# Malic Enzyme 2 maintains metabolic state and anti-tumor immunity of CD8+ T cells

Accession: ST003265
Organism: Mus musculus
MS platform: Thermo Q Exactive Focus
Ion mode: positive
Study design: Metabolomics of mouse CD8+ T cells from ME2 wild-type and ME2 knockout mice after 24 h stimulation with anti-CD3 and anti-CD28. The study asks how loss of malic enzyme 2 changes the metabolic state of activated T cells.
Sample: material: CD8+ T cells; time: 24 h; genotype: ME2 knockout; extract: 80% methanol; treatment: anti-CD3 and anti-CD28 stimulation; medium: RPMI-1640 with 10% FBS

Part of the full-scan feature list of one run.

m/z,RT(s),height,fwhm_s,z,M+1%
741.564,288,1.9e5,32,-,-
875.550,288,1.8e5,56,-,-
779.542,288,1.2e5,10,-,-
771.610,290,2.0e5,11,-,-
754.538,291,1.6e6,12,1,42
740.558,291,2.5e5,15,-,-
814.624,291,2.5e5,16,-,-
798.598,291,2.2e5,15,1,67
87.288,291,2.2e5,6,-,-
87.176,292,4.8e5,13,-,-
772.586,293,4.1e5,15,1,43
87.400,293,2.5e5,14,-,-
742.537,293,1.2e5,44,-,-
87.512,293,1.2e5,16,-,-
770.569,294,3.0e5,17,1,53
712.529,294,2.4e5,12,1,47
756.555,296,1.6e6,14,1,46
84.286,297,6.0e5,14,-,-
744.590,297,5.9e5,16,1,44
744.555,297,3.8e5,14,1,56
84.397,297,2.8e5,13,-,-
728.523,297,1.4e5,16,-,-
142.134,297,1.2e5,56,-,-
84.510,298,6.0e5,15,-,-
358.368,298,3.2e5,21,1,28
84.621,298,2.7e5,15,-,-
789.620,298,1.8e5,20,1,36
746.606,299,5.7e5,20,1,56
774.602,299,1.9e5,15,1,40
746.570,300,9.9e5,14,1,48
718.575,301,3.3e5,14,1,47
730.539,302,1.2e6,14,1,45
81.395,302,4.3e5,13,-,-
81.506,302,1.9e5,13,-,-
821.737,303,1.4e5,18,-,-
86.096,303,5.5e5,184,-,-
716.561,303,2.0e5,27,-,-
192.138,303,1.3e5,61,-,-
718.539,304,4.6e5,16,1,48
734.570,305,1.4e6,16,1,49
704.523,307,8.3e5,14,1,43
720.555,309,2.8e5,14,1,48
330.337,309,1.7e5,21,-,-
78.504,310,1.2e5,12,-,-
692.523,312,1.4e5,11,1,47
664.528,313,4.7e5,12,1,37
678.507,314,3.8e5,12,1,42
302.305,318,1.2e5,19,-,-
214.253,319,2.0e5,43,-,-
341.009,325,1.2e5,278,-,-
274.274,328,3.2e5,20,-,-
819.739,335,1.6e5,37,-,-
382.441,335,5.8e5,32,1,27
557.533,345,1.4e5,82,-,-
102.091,346,1.8e5,286,-,-
219.057,347,7.6e5,23,1,15
332.331,357,3.3e5,32,1,24
259.129,359,1.2e5,47,-,-
104.107,366,1.6e6,72,-,-
124.087,367,3.7e5,13,-,-
906.746,369,1.3e5,6,-,-
558.051,376,1.3e5,165,-,-
823.068,383,1.9e5,130,-,-
337.052,384,2.8e5,183,-,-
281.295,384,1.6e5,29,-,-
341.045,389,2.4e5,160,-,-
908.078,390,2.7e5,35,-,-
422.547,391,1.3e5,45,-,-
400.342,392,1.4e5,28,-,-
79.230,393,5.5e5,156,-,-
258.279,393,2.6e5,27,-,-
179.041,394,1.9e6,110,-,-
495.063,394,2.7e5,210,-,-
792.572,395,1.2e5,26,-,-
732.066,396,1.1e5,69,-,-
870.579,397,1.2e5,87,-,-
366.549,402,2.6e5,139,-,-
817.742,402,1.1e5,10,-,-
105.110,403,1.2e5,152,-,-
170.081,409,1.3e6,33,-,-
715.545,409,3.5e5,252,-,-
200.237,409,1.2e5,21,-,-
417.555,411,4.8e5,193,-,-
876.573,411,1.7e5,91,-,-
171.085,412,1.1e5,29,-,-
555.536,413,2.6e5,232,-,-
152.071,413,1.9e5,37,-,-
911.407,413,1.7e5,42,-,-
364.552,414,2.6e5,176,-,-
231.251,414,2.1e5,26,-,-
654.073,414,1.2e5,97,-,-
287.044,415,5.2e5,216,-,-
230.248,417,1.2e6,29,-,-
450.048,417,3.1e5,210,-,-
910.741,417,2.2e5,93,-,-
367.547,417,1.7e5,62,-,-
421.549,418,2.5e5,138,-,-
392.052,418,1.8e5,78,-,-
202.180,422,1.3e6,36,1,13
873.577,423,2.8e5,161,-,-
552.559,423,2.3e5,188,-,-
910.075,424,2.3e5,45,-,-
909.409,426,2.3e5,91,-,-
606.561,426,1.1e5,24,-,-
313.546,430,2.1e5,143,-,-
738.571,430,1.6e5,54,-,-
870.079,432,6.2e5,183,-,-
553.539,432,1.9e5,161,-,-
104.107,433,1.6e6,25,-,-
551.062,433,1.5e6,212,-,-
607.060,433,8.2e5,212,-,-
88.076,433,6.8e5,45,-,-
712.568,433,3.5e5,175,-,-
720.055,433,1.6e5,183,-,-
716.543,434,2.9e5,262,-,-
730.735,434,1.6e5,4,-,-
710.571,434,1.6e5,123,-,-
907.412,434,1.6e5,124,-,-
878.546,434,1.4e5,52,-,-
791.574,434,1.3e5,16,-,-
739.569,436,2.1e5,86,-,-
610.056,436,2.0e5,118,-,-
708.074,436,1.9e5,186,-,-
445.055,437,5.9e5,149,-,-
611.055,437,1.3e5,119,1,29
365.550,439,2.8e5,167,-,-
556.535,439,2.3e5,226,-,-
339.049,440,4.7e5,192,-,-
505.048,440,1.3e5,187,-,-
821.071,441,3.0e5,185,-,-
605.063,442,8.1e5,215,-,-
711.569,442,2.7e5,165,-,-
869.081,442,2.7e5,173,-,-
872.577,442,2.4e5,144,-,-
552.060,442,2.2e6,207,-,-
872.077,442,1.5e6,200,-,-
878.068,442,4.7e5,171,-,-
310.550,442,2.1e5,65,-,-
554.556,442,1.9e5,147,-,-
314.544,442,1.1e5,12,-,-
358.980,442,1.1e5,57,-,-
79.341,443,1.4e5,206,-,-
555.554,443,1.2e5,80,-,-
419.552,446,5.7e5,214,-,-
874.074,447,1.7e6,201,-,-
501.054,447,7.0e5,216,-,-
553.059,448,2.2e6,212,-,-
701.560,448,1.9e6,9,1,41
555.056,448,1.2e6,213,-,-
876.071,448,1.1e6,187,-,-
285.047,448,7.8e5,216,-,-
874.576,448,2.9e5,139,-,-
344.041,448,1.8e5,198,-,-
78.175,448,1.3e5,10,-,-
443.058,449,2.1e5,62,-,-
793.571,450,1.5e5,58,-,-
245.113,450,1.2e5,41,-,-
394.049,450,1.1e5,81,-,-
873.075,451,1.7e6,208,-,-
556.054,451,6.1e5,206,-,-
609.057,451,4.1e5,208,-,-
604.065,451,4.1e5,218,-,-
553.557,451,2.2e5,111,-,-
79.119,451,1.3e5,208,-,-
714.565,452,3.2e5,181,-,-
817.077,452,2.0e5,79,-,-
434.339,452,1.1e5,13,-,-
877.069,452,7.0e5,197,-,-
252.069,452,3.0e5,93,-,-
358.368,452,2.1e5,44,-,-
689.559,452,2.0e5,9,1,42
449.049,452,1.7e5,88,-,-
389.056,452,1.6e5,193,-,-
391.053,453,4.3e5,200,-,-
908.743,453,2.1e5,27,-,-
363.553,453,1.5e5,42,-,-
875.072,454,1.5e6,191,-,-
606.062,454,7.2e5,172,-,-
550.562,454,1.4e5,18,-,-
715.564,455,2.7e5,167,-,-
782.570,455,2.0e5,25,-,-
675.544,456,6.9e5,8,1,39
879.067,456,2.2e5,166,-,-
877.546,456,1.7e5,16,-,-
506.360,456,1.2e5,8,-,-
338.050,457,2.0e6,216,-,-
710.071,457,1.2e6,217,-,-
100.112,457,6.7e5,83,-,-
393.050,457,4.0e5,219,-,-
311.548,457,3.0e5,173,-,-
603.066,457,2.8e5,195,-,-
713.566,458,3.7e5,167,-,-
442.059,458,3.7e5,215,-,-
549.065,458,2.8e5,151,-,-
664.058,458,2.4e5,219,-,-
673.528,458,2.0e5,6,-,-
167.093,458,1.8e5,11,-,-
551.560,458,1.7e5,163,-,-
818.407,458,1.3e5,46,-,-
395.047,459,2.0e5,159,-,-
